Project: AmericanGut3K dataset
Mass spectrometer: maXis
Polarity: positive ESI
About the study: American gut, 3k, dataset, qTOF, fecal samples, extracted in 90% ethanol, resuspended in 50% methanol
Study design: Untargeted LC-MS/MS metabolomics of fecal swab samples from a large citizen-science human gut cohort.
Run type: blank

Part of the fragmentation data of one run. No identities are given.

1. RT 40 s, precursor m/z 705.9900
strong (>30%): 644.0081
medium (5-30%): 227.9942 429.2700 498.8511 540.0139 543.1447 543.9651 549.0717 574.8282 584.2321 602.0327 602.4688 605.7664 608.0984 633.1722 639.8915 644.0741 645.0057 662.0292 670.9852 675.6938 685.9576

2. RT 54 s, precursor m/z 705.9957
strong (>30%): 644.0079
medium (5-30%): 83.0202 84.9073 289.9475 312.9270 323.2272 349.6613 455.9825 568.7629 582.0207 601.3372 602.0243 603.1018 604.9857 615.7541 642.8294 644.9861 645.0201 646.0119 674.0451 677.8497 683.7984

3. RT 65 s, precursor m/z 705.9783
strong (>30%): 644.0147
medium (5-30%): 219.9271 242.0797 320.8470 384.4662 511.7954 538.0071 546.7991 556.5096 581.9954 585.7119 602.0494 606.7557 641.5989 645.0037 662.1091 705.9764
weak (<5%): 274.9324 625.7861 644.7441

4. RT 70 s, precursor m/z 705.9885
strong (>30%): 644.0163 705.9865
medium (5-30%): 80.9476 83.0213 371.9653 465.1457 481.9194 496.8241 517.9983 541.0314 546.0157 552.7981 602.0198 603.0233 612.6036 623.9528 643.9018 645.0081 664.7268 676.0224

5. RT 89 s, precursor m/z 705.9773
strong (>30%): 644.0122
medium (5-30%): 214.9984 299.8929 432.9098 552.8826 611.2737 643.9254 644.0757 645.0170 656.2400 679.0557 685.9909 705.9872
weak (<5%): 394.7422 483.9094 704.1251

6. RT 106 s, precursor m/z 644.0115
strong (>30%): 644.0128
medium (5-30%): 641.0019
weak (<5%): 145.0477 271.8581 297.9403 380.8286 436.6704 529.4321 534.3216 540.0024 544.0283 575.9103 579.3937 622.6797

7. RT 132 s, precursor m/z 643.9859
strong (>30%): 116.9954 184.7972 219.9426 293.8273 334.9559 345.0925 383.9986 423.9655 442.8804 450.1737 465.8440 494.7464 502.9536 505.7331 540.3267 554.7179 559.9363 580.6453 602.0291 617.0154

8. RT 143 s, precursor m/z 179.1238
strong (>30%): 119.0470 179.1228
medium (5-30%): 92.0557 127.9810 136.0158 152.9652 158.9982 166.0446 177.0176 177.2058

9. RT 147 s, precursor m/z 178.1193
strong (>30%): 178.1169
medium (5-30%): 91.0511 111.9722 119.0458 140.9596 141.9566 149.0114

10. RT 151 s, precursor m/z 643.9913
strong (>30%): 131.0486 166.8983 246.9386 288.9838 300.8861 330.9600 349.1125 413.4230 478.8122 512.2177 534.4795 541.9879 551.9394 553.8416 560.9697 564.9467 580.9910 586.7643 596.9865 639.5888 640.9996 641.4907

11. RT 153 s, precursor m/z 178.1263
strong (>30%): 113.9831 119.0489 132.0087 148.9749 161.1337 166.0622
medium (5-30%): 74.9294

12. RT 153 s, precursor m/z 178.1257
strong (>30%): 119.0480
medium (5-30%): 91.0495 118.0819 120.0485 130.9979 150.0122 172.9256
